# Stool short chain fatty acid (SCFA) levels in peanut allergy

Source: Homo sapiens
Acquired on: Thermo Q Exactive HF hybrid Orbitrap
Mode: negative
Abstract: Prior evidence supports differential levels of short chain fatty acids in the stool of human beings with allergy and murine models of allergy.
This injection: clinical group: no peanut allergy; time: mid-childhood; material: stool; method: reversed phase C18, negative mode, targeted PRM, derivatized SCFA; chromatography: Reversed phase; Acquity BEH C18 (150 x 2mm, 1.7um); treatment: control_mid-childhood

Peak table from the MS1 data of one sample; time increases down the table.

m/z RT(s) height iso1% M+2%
287.916 252 1.2e4 - -
339.911 252 1.3e4 - -
216.889 252 1.3e4 - -
202.960 252 1.2e4 - -
283.946 252 1.1e4 - -
243.926 252 1.1e4 - -
223.902 253 2.0e4 - -
249.918 253 1.5e4 - -
236.912 253 9.2e3 - -
365.849 253 1.2e4 - -
346.867 253 1.1e4 - -
191.931 253 1.0e4 - -
236.877 253 9.5e3 - -
291.874 253 2.0e4 - -
399.919 253 1.9e4 - -
273.923 253 1.6e4 - -
384.893 253 1.2e4 - -
233.860 253 9.9e3 - -
349.842 253 9.3e3 - -
276.922 253 9.1e3 - -
189.087 253 8.8e3 - -
231.863 253 2.4e4 - -
220.923 253 1.1e4 - -
239.128 253 1.0e4 - -
156.986 253 1.0e4 - -
281.854 254 1.5e4 - -
319.983 254 1.0e4 - -
187.910 254 9.2e3 - -
411.893 254 2.0e4 - -
345.894 254 1.2e4 - -
292.987 254 9.7e3 - -
237.897 254 1.4e4 - -
301.934 254 1.4e4 - -
240.924 254 1.1e4 - -
265.030 255 1.8e4 - -
305.917 255 1.6e4 - -
417.925 255 1.1e4 - -
371.849 255 1.1e4 - -
388.858 255 9.6e3 - -
244.960 255 1.4e4 - -
204.956 255 1.2e4 - -
236.912 255 1.1e4 - -
319.889 256 1.0e4 - -
359.862 256 1.3e4 - -
284.916 256 1.1e4 - -
423.843 256 9.7e3 - -
159.084 256 9.6e3 - -
353.856 256 9.6e3 - -
250.915 256 8.8e3 - -
340.877 256 9.5e3 - -
214.144 256 9.4e3 - -
393.849 256 9.1e3 - -
223.902 256 2.4e4 - -
345.901 256 1.4e4 - -
255.861 256 1.1e4 - -
219.931 256 1.1e4 - -
178.814 256 1.0e4 - -
208.982 256 9.7e3 - -
373.905 257 8.0e3 - -
308.912 257 7.9e3 - -
166.942 257 1.6e4 - -
185.042 257 1.5e4 - -
287.916 257 1.1e4 - -
207.050 257 9.7e3 - -
168.919 257 8.8e3 - -
171.026 257 1.6e4 - -
159.102 257 1.6e4 - -
161.893 257 1.1e4 - -
220.923 257 1.1e4 - -
292.986 258 1.2e4 - -
310.887 258 1.0e4 - -
186.911 258 9.9e3 - -
177.905 258 1.2e4 - -
178.878 258 1.1e4 - -
189.888 258 8.5e3 - -
150.885 258 8.3e3 - -
369.860 258 1.4e4 - -
175.060 258 9.8e3 - -
266.882 258 9.0e3 - -
171.831 258 7.8e3 - -
235.990 259 1.6e4 - -
210.949 259 1.4e4 - -
237.897 259 1.3e4 - -
181.015 259 1.1e4 - -
239.128 259 9.5e3 - -
418.845 259 8.2e3 - -
224.912 259 2.0e4 - -
207.983 259 1.1e4 - -
174.933 259 8.9e3 - -
216.909 259 1.6e4 - -
159.084 259 1.1e4 - -
334.860 259 9.9e3 - -
210.983 259 9.5e3 - -
208.982 259 8.3e3 - -
384.893 259 1.2e4 - -
417.925 259 1.0e4 - -
283.929 259 9.0e3 - -
384.862 259 7.6e3 - -
187.933 260 2.4e4 - -
214.144 260 1.0e4 - -
242.874 260 1.0e4 - -
266.994 260 1.0e4 - -
187.910 260 9.3e3 - -
264.914 260 8.9e3 - -
186.892 260 8.3e3 - -
168.947 260 7.9e3 - -
258.892 260 9.5e3 - -
371.850 260 7.7e3 - -
212.886 260 1.4e4 - -
495.846 260 9.7e3 - -
189.920 260 8.7e3 - -
265.927 261 1.5e4 - -
219.930 261 9.1e3 - -
226.897 261 9.9e3 - -
216.870 261 7.8e3 - -
229.937 261 7.8e3 - -
403.878 261 1.8e4 - -
312.885 261 8.3e3 - -
244.888 261 2.1e4 - -
161.893 261 1.2e4 - -
186.911 261 1.1e4 - -
460.857 261 1.0e4 - -
283.947 261 9.3e3 - -
344.821 261 8.7e3 - -
255.950 261 7.8e3 - -
320.903 262 2.2e4 - -
152.883 262 1.0e4 - -
393.849 262 9.3e3 - -
238.889 262 2.2e4 - -
249.904 262 2.0e4 - -
201.076 262 1.2e4 - -
310.887 262 1.1e4 - -
464.869 262 8.9e3 - -
299.827 262 7.4e3 - -
458.861 262 1.2e4 - -
161.849 262 8.6e3 - -
237.887 262 8.5e3 - -
426.807 263 1.1e4 - -
247.890 263 1.0e4 - -
319.888 263 7.6e3 - -
162.911 263 1.6e4 - -
237.897 263 1.4e4 - -
287.916 263 9.9e3 - -
308.911 263 9.9e3 - -
314.873 263 9.9e3 - -
168.946 263 9.9e3 - -
151.039 263 7.7e3 - -
320.890 263 1.2e4 - -
174.001 263 1.1e4 - -
255.861 263 9.2e3 - -
255.950 263 9.0e3 - -
222.919 263 7.6e3 - -
266.994 264 8.4e3 - -
187.013 264 1.5e4 - -
159.964 264 1.5e4 - -
176.900 264 1.5e4 - -
285.170 264 1.3e4 - -
264.909 264 1.2e4 - -
359.862 264 1.1e4 - -
201.801 264 1.1e4 - -
355.893 264 1.1e4 - -
207.877 264 9.2e3 - -
166.960 264 8.9e3 - -
191.930 264 8.2e3 - -
340.877 264 7.7e3 - -
186.938 264 1.5e4 - -
169.906 264 8.5e3 - -
388.874 264 8.0e3 - -
168.835 265 1.0e4 - -
199.002 265 8.6e3 - -
292.870 265 1.7e4 - -
267.923 265 1.1e4 - -
195.906 265 1.1e4 - -
174.997 265 1.1e4 - -
376.903 265 9.5e3 - -
327.859 265 8.6e3 - -
169.944 265 7.6e3 - -
164.034 265 8.7e3 - -
163.846 265 7.7e3 - -
246.923 266 9.7e3 - -
168.919 266 8.5e3 - -
164.835 266 1.3e4 - -
364.877 266 1.0e4 - -
430.861 266 9.3e3 - -
150.885 266 8.4e3 - -
251.863 266 7.9e3 - -
160.914 266 2.3e4 - -
224.882 266 1.9e4 - -
284.916 266 1.0e4 - -
258.892 266 9.7e3 - -
216.869 266 8.5e3 - -
189.076 266 8.1e3 - -
213.887 267 9.3e3 - -
244.985 267 8.9e3 - -
236.912 267 9.4e3 - -
308.912 267 8.3e3 - -
464.878 267 7.6e3 - -
259.909 267 1.0e4 - -
295.104 267 1.0e4 - -
342.947 267 9.2e3 - -
264.909 267 9.2e3 - -
333.897 267 8.7e3 - -
333.838 267 8.1e3 - -
199.920 267 7.6e3 - -
351.901 268 2.0e4 - -
249.934 268 2.0e4 - -
264.928 268 1.5e4 - -
284.886 268 1.5e4 - -
355.855 268 1.5e4 - -
183.027 268 1.4e4 - -
200.940 268 1.4e4 - -
210.983 268 1.1e4 - -
208.982 268 1.1e4 - -
405.876 268 9.2e3 - -
319.983 268 8.3e3 - -
273.884 268 7.5e3 - -
269.906 268 9.1e3 - -
159.084 268 9.1e3 - -
470.886 268 7.8e3 - -
433.836 268 1.1e4 - -
423.842 268 9.7e3 - -
254.905 268 9.7e3 - -
239.935 268 7.0e3 - -
174.995 268 1.7e4 - -
207.983 268 8.0e3 - -
156.986 268 7.7e3 - -
396.881 269 1.9e4 - -
231.087 269 8.3e3 - -
306.877 269 8.1e3 - -
168.948 269 8.0e3 - -
310.887 269 7.6e3 - -
353.856 269 6.7e3 - -
162.907 269 1.1e4 - -
284.906 269 1.1e4 - -
281.854 269 1.0e4 - -
204.966 269 9.6e3 - -
333.877 269 8.7e3 - -
319.888 269 8.1e3 - -
237.924 269 8.0e3 - -
160.912 269 1.5e4 - -
445.831 269 1.1e4 - -
191.931 269 8.8e3 - -
246.923 269 8.4e3 - -
226.069 269 7.7e3 - -
154.945 269 1.6e4 - -
186.911 269 1.2e4 - -
219.931 269 9.2e3 - -
458.861 269 9.2e3 - -
426.806 269 9.0e3 - -
460.857 269 8.1e3 - -
327.859 269 8.1e3 - -
266.994 269 8.0e3 - -
154.995 270 1.7e4 - -
184.889 270 1.1e4 - -
379.922 270 9.6e3 - -
288.914 270 9.5e3 - -
152.882 270 7.8e3 - -
168.919 270 7.7e3 - -
151.039 270 7.6e3 - -
155.873 270 1.2e4 - -
175.060 270 1.1e4 - -
210.983 270 1.0e4 - -
242.875 270 7.8e3 - -
237.956 270 7.2e3 - -
225.007 270 1.5e4 - -
250.915 270 1.1e4 - -
159.084 270 8.7e3 - -
272.880 271 1.3e4 - -
202.960 271 7.7e3 - -
384.875 271 7.6e3 - -
196.943 271 1.4e4 - -
418.845 271 7.5e3 - -
224.902 271 7.3e3 - -
255.033 271 1.7e4 - -
187.910 272 1.0e4 - -
259.013 272 1.4e4 - -
251.863 272 9.2e3 - -
430.860 272 9.0e3 - -
253.860 272 9.7e3 - -
183.914 272 7.9e3 - -
384.862 272 6.8e3 - -
236.912 273 9.0e3 - -
445.854 273 8.8e3 - -
159.981 273 8.3e3 - -
333.897 273 7.0e3 - -
271.907 273 6.4e3 - -
220.923 273 1.2e4 - -
373.905 273 1.1e4 - -
246.923 273 9.9e3 - -
355.861 273 8.7e3 - -
191.930 273 7.8e3 - -
193.926 273 7.6e3 - -
266.882 273 6.5e3 - -
171.019 273 1.1e4 - -
387.876 273 8.8e3 - -
227.053 273 8.3e3 - -
189.888 273 8.2e3 - -
456.878 273 8.1e3 - -
199.002 273 8.0e3 - -
283.947 273 8.0e3 - -
314.924 273 6.7e3 - -
405.876 274 8.9e3 - -
158.892 274 8.8e3 - -
165.930 274 8.7e3 - -
193.931 274 8.7e3 - -
385.879 274 8.1e3 - -
333.018 274 7.8e3 - -
207.877 274 7.7e3 - -
319.983 274 7.4e3 - -
249.925 274 7.2e3 - -
208.982 274 6.9e3 - -
464.869 274 9.0e3 - -
311.851 274 8.0e3 - -
174.933 274 7.9e3 - -
166.960 274 7.3e3 - -
273.098 274 7.0e3 - -
293.061 275 1.5e4 - -
164.835 275 9.3e3 - -
151.039 275 8.2e3 - -
365.849 275 8.4e3 - -
306.877 276 1.2e4 - -
198.894 276 9.6e3 - -
333.838 276 8.4e3 - -
464.878 276 8.1e3 - -
214.883 276 7.5e3 - -
355.893 276 1.1e4 - -
388.874 276 9.3e3 - -
312.885 276 9.0e3 - -
445.854 276 8.6e3 - -
495.846 276 7.7e3 - -
161.044 276 6.4e3 - -
235.990 276 1.4e4 - -
259.909 276 1.1e4 - -
288.914 276 9.7e3 - -
165.893 276 8.7e3 - -
333.915 276 7.9e3 - -
312.858 276 7.6e3 - -
237.924 276 7.1e3 - -
168.835 277 9.4e3 - -
198.885 277 9.2e3 - -
231.871 277 8.7e3 - -
214.144 277 8.4e3 - -
371.850 277 8.0e3 - -
189.076 277 7.7e3 - -
199.002 277 7.6e3 - -
162.907 277 1.1e4 - -
159.101 277 1.0e4 - -
253.860 277 9.1e3 - -
168.946 277 7.4e3 - -
164.894 277 8.9e3 - -
282.880 278 9.7e3 - -
163.940 278 1.0e4 - -
320.871 278 8.6e3 - -
213.887 278 8.5e3 - -
384.875 278 7.2e3 - -
283.947 278 8.2e3 - -
239.935 278 7.6e3 - -
207.877 278 7.2e3 - -
191.931 278 9.4e3 - -
168.919 278 8.9e3 - -
195.060 278 8.6e3 - -
195.906 279 9.4e3 - -
312.875 279 9.4e3 - -
386.862 279 8.9e3 - -
367.906 279 7.5e3 - -
173.936 279 6.5e3 - -
251.863 279 8.4e3 - -
289.890 279 7.8e3 - -
152.924 279 1.1e4 - -
308.912 279 8.9e3 - -
165.930 279 7.8e3 - -
320.891 279 7.3e3 - -
387.876 279 7.0e3 - -
284.916 279 1.1e4 - -
183.914 279 7.1e3 - -
224.903 279 6.8e3 - -
268.920 280 1.3e4 - -
423.843 280 1.2e4 - -
258.892 280 8.0e3 - -
290.903 280 2.2e4 - -
316.874 280 1.4e4 - -
433.836 280 1.1e4 - -
319.888 280 1.0e4 - -
333.877 280 9.7e3 - -
368.919 280 8.7e3 - -
210.983 280 8.5e3 - -
255.950 280 7.3e3 - -
463.896 280 7.2e3 - -
243.956 280 1.1e4 - -
405.876 280 9.4e3 - -
332.916 280 9.1e3 - -
460.857 280 8.9e3 - -
234.931 280 7.6e3 - -
393.849 280 7.5e3 - -
271.907 281 8.1e3 - -
273.098 281 7.7e3 - -
333.915 281 7.8e3 - -
159.981 281 7.4e3 - -
312.935 281 7.0e3 - -
254.905 281 1.0e4 - -
